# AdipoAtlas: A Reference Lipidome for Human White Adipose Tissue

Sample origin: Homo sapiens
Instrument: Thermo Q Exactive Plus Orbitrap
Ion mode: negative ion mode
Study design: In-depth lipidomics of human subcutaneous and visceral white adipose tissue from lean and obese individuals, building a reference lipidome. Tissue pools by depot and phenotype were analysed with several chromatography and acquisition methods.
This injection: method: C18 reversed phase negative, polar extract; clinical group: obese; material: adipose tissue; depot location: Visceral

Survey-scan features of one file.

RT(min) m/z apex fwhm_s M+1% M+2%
1.09 115.040 3.0e5 17 - -
1.09 145.050 1.7e5 7 - -
1.09 114.990 1.6e5 3 - -
1.09 189.057 1.2e5 8 - -
1.09 331.021 6.7e4 8 - -
1.09 367.158 5.6e4 17 - -
1.09 181.050 5.4e4 13 - -
1.09 162.019 5.4e4 15 - -
1.09 125.035 4.5e4 8 - -
1.10 129.056 4.0e5 18 8 15
1.10 103.040 2.4e5 13 - -
1.10 138.056 6.5e4 13 - -
1.11 329.023 9.6e4 9 - -
1.11 183.066 7.1e4 17 - -
1.11 185.043 6.4e4 11 - -
1.11 226.120 4.7e4 12 - -
1.11 300.156 4.4e4 11 - -
1.11 196.025 7.8e5 7 10 -
1.11 147.066 4.1e5 13 - -
1.11 115.021 2.3e5 10 - -
1.11 159.066 1.7e5 15 - -
1.11 496.949 1.6e5 12 - -
1.11 215.092 1.6e5 16 - -
1.11 564.936 1.4e5 12 - -
1.11 260.069 1.2e5 10 - -
1.11 157.050 1.2e5 16 - -
1.11 290.114 1.1e5 13 - -
1.11 201.077 1.0e5 13 - -
1.11 127.040 9.0e4 17 - -
1.11 203.092 8.2e4 15 - -
1.11 257.103 7.5e4 13 - -
1.11 700.911 7.5e4 12 - -
1.11 114.024 5.9e4 13 - -
1.11 126.031 5.8e4 11 - -
1.11 149.024 5.1e4 16 - -
1.11 307.109 5.1e4 13 - -
1.11 131.035 4.9e4 46 - -
1.11 141.056 4.6e4 15 - -
1.11 186.113 4.6e4 11 - -
1.11 111.045 4.5e4 10 - -
1.11 330.193 4.3e4 11 - -
1.11 328.178 4.2e4 8 - -
1.12 270.146 2.1e5 12 17 -
1.12 171.066 1.8e5 17 - -
1.12 632.924 1.2e5 11 - -
1.12 271.166 1.1e5 12 - -
1.12 295.120 9.9e4 15 - -
1.12 201.038 9.4e4 12 - -
1.12 176.035 7.8e4 9 - -
1.12 256.130 7.0e4 12 - -
1.12 151.984 4.8e4 11 - -
1.12 418.142 4.0e4 10 - -
1.13 171.947 2.0e5 15 - -
1.13 220.101 7.7e4 10 - -
1.13 158.082 6.6e4 13 - -
1.13 125.061 6.3e4 14 - -
1.13 229.069 4.3e4 9 - -
1.14 247.120 7.9e4 11 - -
1.14 264.927 7.6e4 11 - -
1.14 259.118 6.7e4 12 - -
1.14 355.198 4.8e4 10 - -
1.15 143.071 3.4e5 13 8 -
1.15 117.056 3.1e5 14 - -
1.15 186.077 1.6e5 9 - -
1.15 352.057 8.6e4 9 - -
1.15 227.092 6.9e4 5 - -
1.15 457.088 6.7e4 6 - -
1.15 186.067 6.4e4 12 - -
1.15 311.172 5.5e4 10 - -
1.15 666.840 5.5e4 12 - -
1.16 260.932 5.8e5 11 8 56
1.16 388.996 3.2e5 8 17 55
1.16 161.082 2.2e5 12 - -
1.16 217.108 1.3e5 14 - -
1.16 167.071 1.2e5 12 - -
1.16 243.123 1.1e5 15 - -
1.16 155.071 1.0e5 13 - -
1.16 199.059 8.5e4 10 - -
1.16 135.045 7.9e4 11 - -
1.16 146.025 7.5e4 13 - -
1.16 177.049 7.5e4 10 - -
1.16 255.085 7.3e4 13 - -
1.16 183.004 6.4e4 15 - -
1.16 241.108 5.9e4 16 - -
1.16 172.098 5.8e4 11 - -
1.16 215.082 5.7e4 13 - -
1.16 501.218 5.5e4 10 - -
1.16 399.225 5.2e4 10 - -
1.16 256.109 5.1e4 15 - -
1.16 242.093 4.0e4 10 - -
1.17 163.033 7.6e5 9 - -
1.17 180.016 1.9e5 9 - -
1.17 470.262 9.2e4 9 - -
1.17 284.161 6.4e4 7 - -
1.17 193.090 5.5e4 16 - -
1.17 263.094 5.5e4 9 - -
1.17 224.083 4.7e4 9 - -
1.17 127.076 4.4e4 17 - -
1.17 271.119 4.3e4 11 - -
1.17 650.868 4.3e4 9 - -
1.17 187.097 9.6e5 11 - -
1.17 144.045 5.0e5 10 - -
1.17 137.024 1.6e5 13 - -
1.17 514.893 8.2e4 9 - -
1.17 197.082 7.4e4 20 - -
1.17 582.880 6.8e4 9 - -
1.17 392.911 5.3e4 10 - -
1.17 233.093 5.1e4 10 - -
1.17 199.109 4.0e4 8 - -
1.18 185.082 2.9e5 18 11 -
1.18 325.058 7.4e4 7 - -
1.18 208.109 5.4e4 10 - -
1.19 199.097 2.3e5 13 15 -
1.19 151.040 2.2e5 13 - -
1.19 500.215 2.0e5 11 - -
1.19 405.192 1.7e5 10 - -
1.19 198.041 1.6e5 12 - -
1.19 236.078 1.0e5 11 - -
1.19 369.214 1.0e5 9 - -
1.19 229.108 9.3e4 13 - -
1.19 207.060 8.1e4 8 - -
1.19 227.092 7.3e4 7 - -
1.19 298.177 7.2e4 10 - -
1.19 254.151 7.0e4 10 - -
1.19 228.969 5.3e4 11 - -
1.19 209.082 4.3e4 6 - -
1.19 208.073 4.2e4 10 - -
1.20 245.139 9.4e4 13 - -
1.20 188.101 9.3e4 11 - -
1.20 257.139 8.2e4 16 - -
1.20 532.277 7.9e4 10 - -
1.20 219.060 7.5e4 9 - -
1.20 164.037 7.3e4 8 - -
1.20 273.134 5.4e4 13 - -
1.20 222.125 4.7e4 10 - -
1.20 204.993 4.0e4 10 - -
1.21 213.113 1.2e5 13 - -
1.21 446.906 9.3e4 9 - -
1.21 397.245 7.8e4 9 - -
1.21 188.111 5.7e4 10 - -
1.21 324.924 4.8e4 10 - -
1.21 220.109 4.5e4 13 - -
1.21 287.150 4.3e4 18 - -
1.21 238.098 4.2e4 9 - -
1.22 131.071 8.6e5 10 6 -
1.22 175.097 3.2e5 11 - -
1.22 189.113 2.6e5 10 10 -
1.22 165.068 1.8e5 13 - -
1.22 226.971 1.3e5 10 - -
1.22 240.066 8.6e4 11 - -
1.22 407.207 8.4e4 10 28 -
1.22 270.961 8.3e4 10 - -
1.22 181.087 7.1e4 12 - -
1.22 219.124 5.3e4 10 - -
1.22 413.240 4.4e4 10 - -
1.22 437.198 4.2e4 12 - -
1.22 406.195 4.2e4 9 - -
1.23 255.114 1.1e5 11 - -
1.23 179.071 5.7e4 11 - -
1.23 382.068 4.4e4 10 - -
1.23 209.082 4.1e4 6 - -
1.23 201.113 3.3e5 13 11 -
1.23 252.073 4.5e4 10 - -
1.24 157.087 2.5e5 14 - -
1.24 234.125 5.5e4 12 - -
1.24 160.106 4.4e4 22 - -
1.25 225.113 9.6e4 14 - -
1.25 190.051 6.6e4 13 - -
1.25 228.160 6.0e4 9 - -
1.25 188.949 5.3e4 15 - -
1.26 213.074 1.4e5 9 - -
1.26 369.228 1.1e5 7 - -
1.26 215.129 1.0e5 18 - -
1.26 241.144 9.5e4 29 - -
1.26 211.097 8.1e4 19 - -
1.26 209.085 4.5e4 8 - -
1.26 369.174 4.2e4 10 - -
1.27 183.102 2.9e5 11 12 -
1.27 203.129 9.4e4 18 - -
1.27 168.030 6.2e4 13 - -
1.27 193.050 5.6e4 11 - -
1.28 159.102 4.6e5 22 - -
1.28 209.039 3.4e5 10 - -
1.28 411.261 1.2e5 13 26 -
1.28 312.193 7.6e4 11 - -
1.28 239.129 7.2e4 15 - -
1.28 255.124 4.7e4 12 - -
1.29 197.118 5.5e4 17 - -
1.30 138.019 6.7e5 10 7 -
1.30 156.066 5.7e4 10 - -
1.30 302.151 4.3e4 10 - -
1.30 150.002 1.5e5 10 - -
1.30 227.129 1.1e5 15 - -
1.30 209.095 8.9e4 16 - -
1.30 228.009 6.7e4 7 - -
1.30 236.140 5.3e4 11 - -
1.30 289.087 5.0e4 10 - -
1.30 179.028 4.2e4 17 - -
1.31 342.174 8.1e4 7 - -
1.32 185.118 1.6e5 16 - -
